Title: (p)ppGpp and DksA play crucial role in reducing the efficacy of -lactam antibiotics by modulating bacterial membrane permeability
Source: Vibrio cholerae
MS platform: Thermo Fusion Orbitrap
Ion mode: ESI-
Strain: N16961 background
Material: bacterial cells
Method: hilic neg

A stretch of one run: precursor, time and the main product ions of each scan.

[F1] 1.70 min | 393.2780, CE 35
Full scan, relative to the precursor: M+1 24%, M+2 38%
53.0444 ... 85%
53.3964 ... 84%
68.3929 ... 87%
71.8032 ... 78%
76.1788 ... 84%
76.2182 ... 100%
76.8202 ... 87%
78.5823 ... 82%
99.8548 ... 82%
107.6500 ... 86%
128.7054 ... 89%
135.7096 ... 99%
177.5903 ... 93%
178.1069 ... 87%

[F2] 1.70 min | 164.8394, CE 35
104.0043 ... 16%
121.0291 ... 100%
131.9064 ... 14%
149.9810 ... 26%
150.0005 ... 25%
150.0069 ... 22%
164.8389 ... 43%

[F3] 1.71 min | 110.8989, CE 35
58.8980 ... 15%
67.0297 ... 32%
68.0137 ... 39%
68.0744 ... 18%
110.8987 ... 100%

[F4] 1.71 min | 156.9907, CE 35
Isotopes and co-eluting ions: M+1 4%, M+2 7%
59.0135 ... 100%

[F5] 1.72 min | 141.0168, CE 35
57.5263 ... 3%
59.0135 ... 100%
70.9455 ... 4%
103.4798 ... 3%
126.2727 ... 3%
126.3329 ... 3%

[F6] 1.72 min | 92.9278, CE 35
64.7697 ... 38%
65.0141 ... 64%
92.9276 ... 100%

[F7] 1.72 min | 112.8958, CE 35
54.8782 ... 94%
56.8758 ... 94%
77.9667 ... 100%
82.2825 ... 93%
111.1228 ... 96%

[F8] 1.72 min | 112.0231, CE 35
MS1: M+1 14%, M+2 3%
68.0137 ... 26%
68.0613 ... 19%
90.0965 ... 21%
94.0696 ... 21%
112.0228 ... 100%

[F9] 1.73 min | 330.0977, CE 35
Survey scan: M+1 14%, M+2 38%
52.0133 ... 12%
70.9455 ... 37%
72.9426 ... 40%
87.9722 ... 30%
89.9692 ... 28%
108.9015 ... 100%
123.9487 ... 18%
125.9459 ... 16%
130.0869 ... 13%
140.9758 ... 24%
142.9724 ... 27%
168.8590 ... 12%
190.8735 ... 15%
218.0090 ... 11%

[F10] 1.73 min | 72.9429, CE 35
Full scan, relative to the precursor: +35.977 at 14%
51.8405 ... 82%
60.4222 ... 95%
60.4495 ... 100%
63.3769 ... 83%

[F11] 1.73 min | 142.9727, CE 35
50.0211 ... 19%
59.0135 ... 100%
72.9427 ... 22%
80.1000 ... 20%
97.0399 ... 20%

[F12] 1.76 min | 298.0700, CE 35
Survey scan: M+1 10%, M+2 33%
90.9765 ... 74%
97.9059 ... 73%
158.9119 ... 83%
183.0120 ... 100%
225.0580 ... 83%
271.2869 ... 92%

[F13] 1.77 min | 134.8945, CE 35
53.9840 ... 1%
59.0134 ... 4%
60.9465 ... 1%
82.9581 ... 1%
95.9927 ... 1%
98.0374 ... 1%
99.9254 ... 44%
134.8942 ... 100%

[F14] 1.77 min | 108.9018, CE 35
56.8044 ... 13%
75.6559 ... 14%
86.3228 ... 14%
87.7366 ... 14%
95.9608 ... 12%
108.9016 ... 100%

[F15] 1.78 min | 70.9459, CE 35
53.6113 ... 86%
59.7376 ... 97%
60.5038 ... 96%
60.9785 ... 99%
63.2360 ... 91%
64.4147 ... 84%
66.5993 ... 84%
68.8905 ... 100%

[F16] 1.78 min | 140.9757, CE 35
52.4622 ... 5%
53.3683 ... 4%
59.0135 ... 100%
69.2963 ... 4%
70.9455 ... 11%
71.9264 ... 4%
73.7465 ... 3%
74.2348 ... 4%
75.7602 ... 3%
81.4413 ... 4%

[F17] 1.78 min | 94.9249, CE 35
51.5982 ... 71%
67.8953 ... 74%
76.1467 ... 75%
78.9770 ... 78%
88.7069 ... 75%
94.9246 ... 100%

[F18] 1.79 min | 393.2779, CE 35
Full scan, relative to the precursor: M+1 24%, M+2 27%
94.9870 ... 96%
171.9766 ... 98%
182.1111 ... 90%
189.0205 ... 91%
273.9896 ... 100%

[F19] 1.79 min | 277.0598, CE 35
52.1040 ... 76%
54.8230 ... 74%
58.9848 ... 80%
68.6858 ... 85%
78.6062 ... 76%
93.3572 ... 92%
101.8168 ... 100%
106.8382 ... 81%
113.9501 ... 80%
116.1992 ... 85%
129.8231 ... 82%
163.7619 ... 85%
251.2175 ... 90%
273.6338 ... 89%

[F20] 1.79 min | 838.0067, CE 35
59.0412 ... 21%
70.9458 ... 42%
72.9426 ... 82%
81.1020 ... 21%
87.9724 ... 100%
89.9693 ... 48%
123.9488 ... 40%
125.9457 ... 36%
140.9751 ... 65%
142.9722 ... 88%
193.9787 ... 41%
195.9756 ... 57%
317.0572 ... 23%
355.9827 ... 22%
408.9868 ... 29%
409.9856 ... 36%
410.9832 ... 26%
411.9812 ... 31%
441.9055 ... 22%
445.3208 ... 30%
445.9922 ... 22%
462.9263 ... 21%
462.9912 ... 39%
463.6535 ... 32%
464.9835 ... 45%
481.9893 ... 28%
563.3624 ... 21%
618.9731 ... 21%

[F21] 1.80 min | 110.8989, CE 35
56.9797 ... 22%
67.0297 ... 61%
67.9748 ... 25%
68.0138 ... 64%
106.9301 ... 22%
110.8985 ... 100%

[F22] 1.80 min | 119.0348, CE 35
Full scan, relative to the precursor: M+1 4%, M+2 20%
59.0135 ... 100%

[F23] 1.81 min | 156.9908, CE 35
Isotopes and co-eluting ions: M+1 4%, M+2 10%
59.0135 ... 100%
92.8753 ... 1%
130.9812 ... 1%
131.9306 ... 1%

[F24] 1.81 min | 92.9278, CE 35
60.0402 ... 62%
65.0141 ... 71%
65.9981 ... 64%
74.0098 ... 59%
86.9563 ... 61%
88.8683 ... 59%
92.9275 ... 100%

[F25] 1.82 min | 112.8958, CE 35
53.3467 ... 43%
63.2551 ... 45%
68.9953 ... 100%
73.2345 ... 40%
81.2589 ... 43%
87.1726 ... 43%

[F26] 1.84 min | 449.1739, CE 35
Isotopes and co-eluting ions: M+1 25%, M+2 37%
70.9612 ... 46%
180.1237 ... 43%
253.2175 ... 100%
261.8327 ... 42%
278.0532 ... 45%
443.9652 ... 42%

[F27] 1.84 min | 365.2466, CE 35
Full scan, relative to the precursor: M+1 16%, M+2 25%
53.0249 ... 78%
103.9615 ... 75%
249.2374 ... 100%
292.7500 ... 86%
315.0278 ... 97%
326.7564 ... 86%

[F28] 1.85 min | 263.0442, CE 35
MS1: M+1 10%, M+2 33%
59.3316 ... 67%
74.8400 ... 61%
93.7439 ... 65%
105.0336 ... 57%
139.4179 ... 75%
173.5551 ... 100%
184.4186 ... 66%
186.4893 ... 72%
190.1115 ... 67%
193.0648 ... 73%

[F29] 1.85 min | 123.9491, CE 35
56.9073 ... 93%
61.8742 ... 78%
70.6042 ... 87%
82.2425 ... 71%
82.8623 ... 100%

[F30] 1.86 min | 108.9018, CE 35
54.9828 ... 19%
55.7886 ... 24%
57.3438 ... 22%
60.2678 ... 26%
64.2607 ... 20%
90.9956 ... 23%
97.2259 ... 21%
108.9016 ... 100%
